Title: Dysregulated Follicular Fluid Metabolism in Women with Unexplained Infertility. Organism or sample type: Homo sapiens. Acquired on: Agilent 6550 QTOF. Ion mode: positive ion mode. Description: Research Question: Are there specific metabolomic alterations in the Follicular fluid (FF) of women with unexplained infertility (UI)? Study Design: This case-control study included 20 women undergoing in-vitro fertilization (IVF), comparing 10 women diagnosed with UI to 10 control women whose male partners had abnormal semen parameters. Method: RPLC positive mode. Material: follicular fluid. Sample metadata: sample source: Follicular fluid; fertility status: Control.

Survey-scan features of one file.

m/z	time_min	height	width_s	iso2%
243.9232	17.99	2.6e2	13	-
137.0653	18.03	7.7e2	19	-
171.0602	18.03	5.9e2	46	-
151.0511	18.03	4.8e2	26	-
194.9651	18.03	3.7e2	25	-
205.0469	18.03	3.4e2	9	-
226.8914	18.03	2.9e2	12	-
149.0682	18.05	8.0e2	36	-
191.9401	18.05	5.5e2	34	-
113.1311	18.05	3.3e2	21	-
112.9685	18.08	7.3e2	31	-
211.0879	18.08	4.6e2	9	-
150.0257	18.08	3.1e2	21	-
193.1569	18.08	2.7e2	22	-
144.9811	18.08	2.6e2	10	-
122.0249	18.08	2.5e2	13	-
147.0530	18.10	1.0e3	35	-
133.9738	18.10	5.1e2	34	-
138.9621	18.10	4.7e2	6	-
240.0820	18.10	4.5e2	17	-
161.0587	18.10	4.5e2	10	-
173.9985	18.10	3.2e2	14	-
255.1051	18.12	5.9e2	76	-
360.2870	18.12	2.8e2	11	-
125.0590	18.13	8.8e2	71	-
201.0006	18.13	4.7e2	15	-
313.2709	18.13	3.4e2	7	-
195.0861	18.15	5.0e2	10	-
300.9132	18.15	4.2e2	26	-
191.9681	18.15	3.5e2	16	-
155.1153	18.15	3.4e2	8	-
169.0495	18.15	3.4e2	15	-
156.0330	18.15	3.3e2	8	-
192.0165	18.19	4.4e2	15	-
102.0545	18.19	4.0e2	32	-
134.8857	18.19	3.8e2	15	-
250.8026	18.19	3.6e2	22	-
166.0847	18.19	3.3e2	10	-
133.0441	18.19	2.8e2	9	-
141.0903	18.20	4.7e2	19	-
129.0669	18.20	3.2e2	9	-
120.0484	18.24	9.4e2	54	-
179.1049	18.27	4.8e2	65	-
195.0641	18.27	4.5e2	8	-
124.0832	18.27	4.4e2	30	-
173.9978	18.27	4.0e2	19	-
157.9665	18.27	3.4e2	8	-
108.0553	18.29	9.1e2	14	-
137.0372	18.29	6.0e2	17	-
162.1108	18.29	5.0e2	28	-
193.1566	18.29	4.3e2	8	-
150.0538	18.29	4.2e2	27	-
335.0384	18.29	3.7e2	10	-
134.0695	18.29	3.2e2	15	-
129.1006	18.31	3.9e2	11	-
263.2348	18.31	3.0e2	17	-
173.0580	18.32	5.3e2	10	-
165.0523	18.32	4.7e2	15	-
317.0084	18.32	3.8e2	11	-
163.1120	18.32	3.1e2	9	-
274.9807	18.34	4.8e2	23	-
211.0878	18.34	3.5e2	12	-
194.9641	18.37	4.1e2	11	-
114.0537	18.37	3.8e2	12	-
189.0704	18.37	3.2e2	8	-
155.1055	18.39	5.2e2	19	-
159.9725	18.41	4.9e2	34	-
209.1153	18.41	3.5e2	18	-
115.9570	18.41	3.4e2	9	-
221.1523	18.41	3.3e2	12	-
209.1521	18.41	3.1e2	7	-
250.9836	18.41	3.1e2	7	-
161.0934	18.41	2.9e2	9	-
127.1223	18.42	2.8e3	12	-
155.0691	18.42	6.3e2	28	-
208.9538	18.42	5.7e2	62	-
129.9697	18.42	5.0e2	8	-
146.0907	18.42	4.9e2	39	-
120.1008	18.46	5.3e2	21	-
129.0537	18.46	5.0e2	17	-
250.0847	18.46	3.9e2	13	-
174.0762	18.46	3.5e2	15	-
101.0591	18.46	3.2e2	8	-
385.3439	18.46	2.8e2	15	-
149.0589	18.48	9.3e2	11	-
159.0738	18.48	5.6e2	21	-
169.0853	18.48	5.2e2	60	-
205.0469	18.48	5.0e2	18	-
195.1193	18.48	4.6e2	33	-
140.0340	18.48	4.5e2	28	-
193.0469	18.48	4.4e2	10	-
199.0889	18.48	3.7e2	13	-
145.9643	18.48	3.4e2	13	-
161.0588	18.49	7.6e2	35	-
137.0418	18.49	6.2e2	17	-
413.2631	18.49	6.1e2	274	-
155.9733	18.49	3.1e2	11	-
113.1317	18.51	3.7e2	18	-
166.0861	18.51	3.6e2	6	-
103.0536	18.51	3.3e2	13	-
110.0698	18.53	1.3e3	8	-
153.0625	18.53	6.1e2	10	-
182.0635	18.53	4.3e2	16	-
194.9679	18.53	3.3e2	11	-
145.0370	18.56	5.5e2	18	-
188.0687	18.56	5.3e2	55	-
198.0033	18.56	3.8e2	11	-
118.0645	18.58	5.2e2	12	-
218.0218	18.58	5.1e2	56	-
231.0517	18.58	4.1e2	13	-
399.3089	18.58	3.3e2	33	-
108.0665	18.59	1.7e3	23	-
281.2455	18.59	6.2e2	74	-
258.0415	18.59	5.0e2	19	-
168.0495	18.59	4.3e2	20	-
313.2712	18.59	3.9e2	21	-
360.7016	18.59	3.7e2	32	-
265.0582	18.59	3.6e2	19	-
240.0262	18.59	3.2e2	9	-
167.0330	18.59	2.9e2	10	-
147.0528	18.61	1.2e3	37	-
149.0681	18.61	9.3e2	39	-
159.0767	18.61	7.2e2	95	-
237.0606	18.61	5.5e2	21	-
116.1065	18.61	4.3e2	12	-
317.0093	18.61	4.2e2	14	-
144.0648	18.65	5.1e2	55	-
199.0453	18.65	4.3e2	32	-
128.1060	18.65	4.2e2	12	-
171.0201	18.65	3.8e2	24	-
155.0386	18.65	3.6e2	11	-
130.0851	18.66	5.0e2	38	-
172.9880	18.66	5.0e2	43	-
151.0378	18.66	4.8e2	25	-
199.0927	18.66	4.8e2	15	-
198.0924	18.66	4.0e2	14	-
150.0244	18.66	3.6e2	9	-
148.0400	18.68	8.0e2	16	-
205.0832	18.68	5.1e2	37	-
240.0573	18.68	3.7e2	14	-
274.9801	18.68	3.3e2	10	-
171.1084	18.68	3.3e2	8	-
418.6589	18.68	2.9e2	9	-
146.0663	18.70	6.0e2	11	-
195.0631	18.70	5.8e2	34	-
192.8437	18.70	5.0e2	52	-
196.0623	18.70	3.7e2	11	-
157.9741	18.70	3.0e2	15	-
120.0863	18.71	6.6e2	15	-
197.0773	18.71	6.5e2	10	-
192.0172	18.71	5.8e2	32	-
165.0520	18.71	4.4e2	16	-
182.0793	18.71	3.5e2	12	-
310.7572	18.71	3.3e2	9	-
129.9700	18.71	3.0e2	11	-
256.8185	18.71	2.6e2	7	-
128.9506	18.75	5.4e2	27	-
102.0547	18.75	5.2e2	23	-
161.0108	18.75	4.4e2	19	-
233.0770	18.75	3.8e2	20	-
161.0687	18.76	5.8e2	22	-
112.9982	18.76	4.1e2	12	-
170.0921	18.76	3.4e2	5	-
193.0817	18.78	6.0e2	34	-
134.0587	18.78	4.8e2	17	-
157.0509	18.78	4.6e2	10	-
105.0327	18.78	4.4e2	20	-
208.9545	18.78	4.3e2	19	-
155.0686	18.78	4.3e2	8	-
192.9357	18.78	4.2e2	13	-
240.0834	18.78	4.1e2	22	-
368.7163	18.78	3.8e2	27	-
143.1062	18.78	3.3e2	16	-
192.9284	18.80	5.6e2	22	-
284.2646	18.80	5.2e2	19	-
145.9653	18.80	3.8e2	21	-
141.0894	18.80	3.6e2	22	-
317.0077	18.80	3.1e2	12	-
137.0234	18.83	6.5e2	120	-
182.0638	18.83	4.9e2	40	-
132.9009	18.83	4.8e2	61	-
133.0651	18.83	4.4e2	33	-
326.2925	18.83	3.5e2	22	-
108.0444	18.85	1.2e3	84	-
120.0898	18.85	8.2e2	21	-
187.0645	18.85	7.0e2	15	-
191.0810	18.85	5.5e2	6	-
205.0474	18.85	5.1e2	12	-
301.1390	18.85	5.0e2	11	-
184.0267	18.85	4.2e2	12	-
188.0890	18.85	3.1e2	16	-
231.0817	18.85	2.7e2	9	-
125.0229	18.87	5.2e2	29	-
166.0856	18.87	4.6e2	104	-
169.0488	18.87	4.5e2	35	-
215.0858	18.87	4.2e2	5	-
156.0318	18.87	3.8e2	27	-
114.0641	18.88	9.3e2	38	-
151.0381	18.88	6.8e2	11	-
124.0834	18.88	5.2e2	9	-
146.0603	18.90	7.5e2	21	-
199.9994	18.90	6.8e2	7	-
133.9729	18.90	6.0e2	64	-
300.9138	18.90	4.7e2	53	-
250.0853	18.90	3.9e2	36	-
180.0676	18.93	9.8e2	81	-
171.0608	18.93	6.5e2	65	-
221.1125	18.93	5.1e2	89	-
197.0580	18.93	3.8e2	9	-
364.7218	18.93	3.0e2	15	-
144.0641	18.95	5.1e2	21	-
162.9821	18.95	4.6e2	27	-
183.0111	18.95	2.6e2	15	-
157.0817	18.97	1.2e3	79	-
162.0525	18.97	1.0e3	42	-
123.0428	18.97	8.2e2	30	-
130.0849	18.97	6.1e2	14	-
252.8998	18.97	4.0e2	45	-
316.9685	18.97	4.0e2	31	-
207.1374	18.97	3.9e2	8	-
161.0941	18.97	3.1e2	14	-
205.0459	18.98	5.5e2	9	-
115.9572	18.98	3.0e2	27	-
282.0798	19.02	6.2e2	69	-
134.8858	19.02	5.5e2	68	-
258.0419	19.02	4.1e2	61	-
150.0555	19.02	3.8e2	13	-
112.9758	19.04	5.2e2	17	-
146.0902	19.04	4.7e2	15	-
265.0600	19.04	3.2e2	14	-
145.0372	19.05	6.3e2	59	-
103.0538	19.05	4.6e2	22	-
154.1310	19.05	3.7e2	19	-
112.9987	19.05	3.6e2	9	-
223.0918	19.05	3.0e2	11	-
200.0012	19.07	7.2e2	93	-
177.1261	19.07	2.8e2	8	-
162.1115	19.09	5.5e2	66	-
385.3426	19.09	4.1e2	22	-
198.0919	19.09	3.3e2	10	-
252.7983	19.09	3.2e2	19	-
183.0654	19.09	3.1e2	15	-
141.0903	19.12	4.7e2	29	-
140.0682	19.12	4.7e2	11	-
174.0550	19.12	4.4e2	28	-
268.0037	19.12	3.8e2	19	-
142.9816	19.12	3.1e2	11	-
136.9648	19.14	4.5e2	39	-
255.2296	19.14	4.5e2	13	-
424.6757	19.14	4.2e2	28	-
140.0332	19.14	3.8e2	10	-
263.2354	19.14	3.7e2	30	-
240.0274	19.14	3.4e2	22	-
105.0327	19.14	3.1e2	10	-
268.1019	19.15	6.2e2	129	-
281.2452	19.15	4.7e2	26	-
143.0830	19.15	2.8e2	5	-
213.0158	19.17	5.9e2	74	-
165.0512	19.17	5.6e2	21	-
119.9914	19.17	2.9e2	13	-
147.0436	19.21	1.8e3	19	-
218.0221	19.21	6.1e2	26	-
117.9937	19.21	5.6e2	92	-
137.0386	19.21	5.5e2	14	-
158.0197	19.21	5.5e2	41	-
162.9824	19.21	4.6e2	16	-
102.0542	19.21	4.2e2	31	-
165.0644	19.21	4.0e2	7	-
128.1066	19.22	5.5e2	20	-
120.1012	19.22	4.4e2	21	-
174.1114	19.22	4.2e2	64	-
167.0710	19.24	4.9e2	9	-
144.9981	19.24	4.5e2	17	-
173.9978	19.24	4.3e2	14	-
102.9475	19.24	3.9e2	27	-
130.0851	19.24	3.7e2	9	-
147.0534	19.26	1.0e3	6	-
161.0584	19.26	7.2e2	23	-
155.0397	19.26	5.1e2	39	-
118.0647	19.26	4.8e2	13	-
205.0832	19.26	4.5e2	11	-
240.0826	19.26	3.8e2	21	-
202.9993	19.26	3.8e2	28	-
237.0650	19.26	3.6e2	9	-
194.8580	19.26	2.8e2	6	-
130.9959	19.27	7.3e2	17	-
164.0516	19.27	4.5e2	16	-
202.0461	19.27	3.7e2	12	-
192.9369	19.27	3.0e2	10	-
284.2642	19.31	6.5e2	66	-
287.0522	19.31	6.3e2	42	-
112.9760	19.31	5.3e2	15	-
157.0689	19.31	4.9e2	17	-
128.9501	19.31	4.5e2	17	-
248.8049	19.31	3.7e2	29	-
225.1088	19.31	3.5e2	17	-
173.0576	19.32	6.7e2	19	-
148.0503	19.32	3.9e2	10	-
149.0644	19.34	8.0e2	13	-
188.0689	19.34	5.0e2	23	-
171.1123	19.34	4.6e2	13	-
399.3074	19.34	3.5e2	10	-
231.0825	19.34	3.2e2	10	-
162.0557	19.36	7.5e2	9	-
195.1345	19.36	4.9e2	7	-
434.8549	19.36	3.9e2	49	-
301.1381	19.36	3.8e2	11	-
241.0108	19.36	3.3e2	16	-
101.0589	19.36	2.9e2	11	-
214.9708	19.39	5.2e2	9	-
134.0610	19.39	4.4e2	7	-
192.9311	19.39	4.1e2	12	-
156.9753	19.39	3.3e2	7	-
211.0203	19.39	3.2e2	11	-
146.0600	19.41	7.8e2	11	-
201.0725	19.41	5.2e2	11	-
326.2926	19.41	3.5e2	16	-
163.0728	19.43	7.1e2	14	-
165.0499	19.43	6.2e2	16	-
155.0695	19.43	5.1e2	64	-
129.0670	19.43	3.1e2	9	-
155.1060	19.44	4.3e2	20	-
181.1209	19.44	3.8e2	36	-
120.0488	19.46	9.3e2	36	-
223.0920	19.46	3.9e2	9	-
103.0535	19.49	5.0e2	67	-
175.0173	19.49	3.8e2	14	-
258.9268	19.49	3.7e2	14	-
160.0042	19.49	3.0e2	7	-
144.0640	19.51	6.3e2	44	-
255.2293	19.51	4.9e2	15	-
253.2145	19.51	3.7e2	27	-
207.0986	19.51	3.7e2	28	-
478.6145	19.51	3.4e2	7	-
108.0666	19.53	1.3e3	11	-
181.0833	19.53	7.7e2	27	-
173.9978	19.53	3.9e2	25	-
175.0749	19.53	3.3e2	10	-
113.1314	19.53	2.8e2	8	-
146.0690	19.54	6.6e2	13	-
227.0749	19.54	6.4e2	136	-
140.9852	19.54	3.9e2	11	-
192.9284	19.54	3.8e2	17	-
103.0387	19.54	3.7e2	6	-
240.0840	19.54	3.7e2	12	-
159.1156	19.54	2.7e2	24	-
120.0482	19.58	1.1e3	24	-
147.0531	19.60	1.3e3	78	-
149.0687	19.60	9.9e2	41	-
124.0843	19.60	4.4e2	34	-
317.2405	19.60	4.3e2	58	-
265.0593	19.60	3.7e2	25	-
263.2356	19.60	2.9e2	8	-
207.1364	19.61	3.8e2	24	-
184.0268	19.61	3.3e2	15	-
169.9889	19.61	3.3e2	21	-
145.0648	19.63	7.8e2	17	-
120.0888	19.63	7.5e2	17	-
118.0646	19.63	4.8e2	13	-
182.0639	19.63	4.3e2	12	-
171.0570	19.63	4.1e2	11	-
172.9880	19.63	4.0e2	44	-
205.0480	19.63	3.6e2	9	-
156.0330	19.63	3.5e2	12	-
177.1262	19.63	2.8e2	9	-
112.9764	19.65	5.5e2	29	-
150.0568	19.65	3.9e2	9	-
145.0684	19.68	7.0e2	47	-
115.0743	19.68	4.7e2	38	-
102.0547	19.68	4.5e2	26	-
155.1062	19.68	4.2e2	39	-
199.0475	19.68	3.5e2	11	-
128.9515	19.68	3.4e2	11	-
167.1410	19.68	3.4e2	9	-
255.2297	19.68	2.9e2	12	-
156.9751	19.68	2.7e2	10	-
167.0684	19.70	6.9e2	52	-
310.7578	19.70	5.9e2	61	-
205.0841	19.70	4.0e2	39	-
281.2455	19.72	5.4e2	38	-
117.0217	19.72	5.1e2	42	-
255.0460	19.72	5.1e2	39	-
233.0775	19.72	4.8e2	22	-
297.2396	19.72	4.2e2	39	-
155.0362	19.72	4.2e2	16	-
206.9852	19.72	4.1e2	42	-
240.1575	19.72	4.1e2	19	-
482.6329	19.72	3.0e2	18	-
137.0680	19.73	1.3e3	232	-
128.0655	19.73	4.7e2	34	-
213.0167	19.73	3.6e2	20	-
215.0870	19.77	5.4e2	61	-
214.9707	19.77	4.8e2	38	-
148.0429	19.77	4.7e2	22	-
211.0887	19.77	3.9e2	11	-
250.0854	19.77	3.9e2	9	-
384.3325	19.77	2.9e2	10	-
125.0588	19.79	9.3e2	55	-
151.0390	19.79	4.9e2	4	-
145.1006	19.79	4.1e2	18	-
